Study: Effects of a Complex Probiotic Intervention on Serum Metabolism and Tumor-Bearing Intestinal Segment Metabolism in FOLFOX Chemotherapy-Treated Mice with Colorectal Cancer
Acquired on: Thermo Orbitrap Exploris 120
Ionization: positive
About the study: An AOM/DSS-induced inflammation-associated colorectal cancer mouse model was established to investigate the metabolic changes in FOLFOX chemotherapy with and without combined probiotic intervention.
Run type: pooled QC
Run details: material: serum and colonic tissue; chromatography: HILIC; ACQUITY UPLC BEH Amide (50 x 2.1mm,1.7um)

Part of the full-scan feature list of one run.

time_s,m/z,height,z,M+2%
164,288.253,6.9e4,-,-
164,205.061,6.9e4,-,-
164,205.044,6.1e4,-,-
164,130.086,2.4e6,1,17
164,248.043,4.8e5,-,-
164,260.074,4.6e5,-,-
164,199.999,4.5e5,-,-
164,394.114,4.0e5,-,-
164,132.108,4.0e5,-,-
164,158.972,2.9e5,-,-
164,274.274,2.9e5,1,-
164,223.084,2.7e5,-,-
164,134.106,2.5e5,-,-
164,223.108,2.4e5,-,-
164,132.110,1.8e5,-,-
164,260.053,1.8e5,-,-
164,319.116,1.7e5,-,-
164,193.097,1.5e5,-,-
164,255.119,1.4e5,-,-
164,182.075,1.2e5,-,-
164,152.079,1.2e5,-,-
164,80.049,1.1e5,-,-
164,87.093,9.1e4,-,-
164,337.143,8.4e4,-,-
164,131.081,7.1e4,-,-
165,140.002,2.5e6,1,-
165,150.112,1.4e6,-,-
165,165.051,1.4e6,-,-
165,181.028,1.1e6,-,-
165,199.001,9.3e5,1,42
165,152.071,7.2e5,-,-
165,108.056,5.9e5,-,-
165,411.050,4.1e5,-,-
165,427.024,3.1e5,-,-
165,157.975,2.2e5,-,-
165,268.129,2.2e5,-,-
165,323.000,1.9e5,-,-
165,186.112,1.8e5,-,-
165,243.984,1.5e5,-,-
165,176.983,1.3e5,-,-
165,169.076,1.1e5,-,-
165,172.097,1.0e5,-,-
165,170.129,1.0e5,-,-
165,202.994,7.6e4,-,-
166,276.180,2.1e6,-,-
166,72.081,1.0e6,-,-
166,74.096,9.0e5,-,-
166,158.012,6.3e5,-,-
166,177.135,5.6e5,-,-
166,142.035,5.3e5,-,-
166,98.975,4.5e5,-,-
166,124.024,3.8e5,-,-
166,110.071,2.7e5,-,-
166,365.047,2.6e5,-,-
166,533.152,2.6e5,-,-
166,174.079,2.5e5,-,-
166,176.071,2.3e5,-,-
166,349.073,2.3e5,-,-
166,125.071,1.7e5,-,-
166,307.026,1.7e5,-,-
166,97.040,1.6e5,-,-
166,144.113,1.0e5,-,-
166,144.032,9.5e4,-,-
166,159.970,9.2e4,-,-
166,141.139,7.3e4,-,-
166,166.098,6.7e4,-,-
166,139.123,6.6e4,-,-
166,191.081,1.5e6,1,-
166,253.116,1.4e6,-,-
166,89.071,8.1e5,-,-
166,117.048,7.8e5,-,-
166,161.071,7.2e5,-,-
166,70.065,6.4e5,-,-
166,191.105,5.8e5,-,-
166,269.090,5.2e5,-,-
166,221.042,5.1e5,-,-
166,83.060,5.0e5,-,-
166,231.134,4.6e5,-,-
166,113.071,3.3e5,-,-
166,86.060,3.3e5,-,-
166,517.174,3.1e5,1,-
166,146.081,2.6e5,-,-
166,97.076,2.3e5,-,-
166,112.062,2.3e5,-,-
166,98.071,2.0e5,-,-
166,249.037,1.7e5,-,-
166,332.134,1.6e5,-,-
166,172.063,1.5e5,-,-
166,174.055,1.4e5,-,-
166,188.082,1.3e5,-,-
166,128.082,1.2e5,-,-
166,85.076,1.1e5,-,-
166,126.066,1.1e5,-,-
166,280.069,1.0e5,-,-
166,145.076,1.0e5,-,-
166,162.055,1.0e5,-,-
166,87.055,9.6e4,-,-
166,189.135,8.5e4,-,-
166,192.113,8.2e4,-,-
166,206.093,7.1e4,-,-
166,106.086,6.6e4,-,-
166,105.066,6.4e4,-,-
167,230.139,3.5e6,1,-
167,180.049,2.3e6,1,-
167,220.108,2.1e6,1,-
167,196.023,1.7e6,-,-
167,233.063,1.3e6,1,-
167,246.095,6.3e5,-,-
167,203.081,5.7e5,1,18
167,165.066,2.7e5,-,-
167,112.087,2.4e5,-,-
167,237.098,2.3e5,-,-
167,302.064,2.2e5,-,-
167,150.078,2.0e5,-,-
167,245.066,1.5e5,-,-
167,379.064,1.5e5,-,-
167,81.045,1.4e5,-,-
167,266.172,1.4e5,-,-
167,163.050,1.3e5,-,-
167,198.021,1.1e5,-,-
167,197.104,9.7e4,-,-
167,265.076,9.7e4,-,-
167,265.116,8.8e4,-,-
167,346.072,8.6e4,-,-
167,261.077,8.4e4,-,-
167,203.150,7.9e4,-,-
167,250.178,7.0e4,-,-
168,430.316,1.4e6,-,-
168,239.100,1.0e6,-,-
168,224.113,5.9e5,-,-
168,267.095,5.8e5,-,-
168,85.029,3.7e5,-,-
168,286.090,3.6e5,1,57
168,283.069,3.4e5,-,-
168,244.079,3.3e5,-,-
168,363.090,3.1e5,-,-
168,402.057,3.1e5,-,-
168,477.213,1.8e5,-,-
168,114.055,1.5e5,-,-
168,330.098,1.3e5,-,-
168,262.069,1.2e5,-,-
168,289.072,9.8e4,-,-
168,342.035,8.8e4,-,-
168,292.127,8.7e4,-,-
168,175.560,8.6e4,-,-
168,245.113,8.4e4,-,-
168,347.150,8.4e4,-,-
168,185.071,7.9e4,-,-
168,331.062,7.9e4,-,-
168,252.157,7.5e4,-,-
168,100.112,7.1e4,-,-
168,325.017,6.4e4,-,-
168,158.067,2.6e6,1,-
168,200.044,2.3e6,2,-
168,582.121,2.0e6,1,-
168,462.077,1.8e6,1,-
168,566.143,1.4e6,-,-
168,279.039,1.3e6,1,-
168,263.061,1.2e6,1,15
168,140.068,1.1e6,-,-
168,435.058,9.3e5,1,35
168,323.040,8.8e5,-,-
168,220.557,7.7e5,-,-
168,266.036,7.3e5,-,-
168,282.087,7.1e5,-,-
168,116.047,5.6e5,-,-
168,278.574,5.2e5,-,-
168,122.081,4.9e5,-,-
168,156.042,4.4e5,-,-
168,419.080,4.1e5,-,-
168,348.078,3.5e5,-,-
168,244.058,3.3e5,-,-
168,192.055,3.0e5,-,-
168,600.094,3.0e5,-,-
168,528.141,2.8e5,-,-
168,151.039,2.7e5,-,-
168,492.089,2.7e5,-,-
168,459.102,2.6e5,-,-
168,115.061,2.5e5,-,-
168,399.080,2.2e5,-,-
168,184.003,2.2e5,-,-
168,158.996,2.1e5,-,-
168,300.024,2.0e5,-,-
168,143.019,2.0e5,-,-
168,568.140,1.9e5,-,-
168,307.062,1.9e5,-,-
168,301.061,1.9e5,-,-
168,98.035,1.9e5,-,-
168,265.592,1.8e5,-,-
168,282.584,1.7e5,-,-
168,184.045,1.5e5,-,-
168,323.083,1.3e5,-,-
168,400.569,1.3e5,-,-
168,422.057,1.2e5,-,-
168,386.146,1.2e5,-,-
168,364.177,1.1e5,-,-
168,264.145,1.1e5,-,-
168,291.033,9.7e4,-,-
168,292.073,9.4e4,-,-
168,296.021,9.1e4,-,-
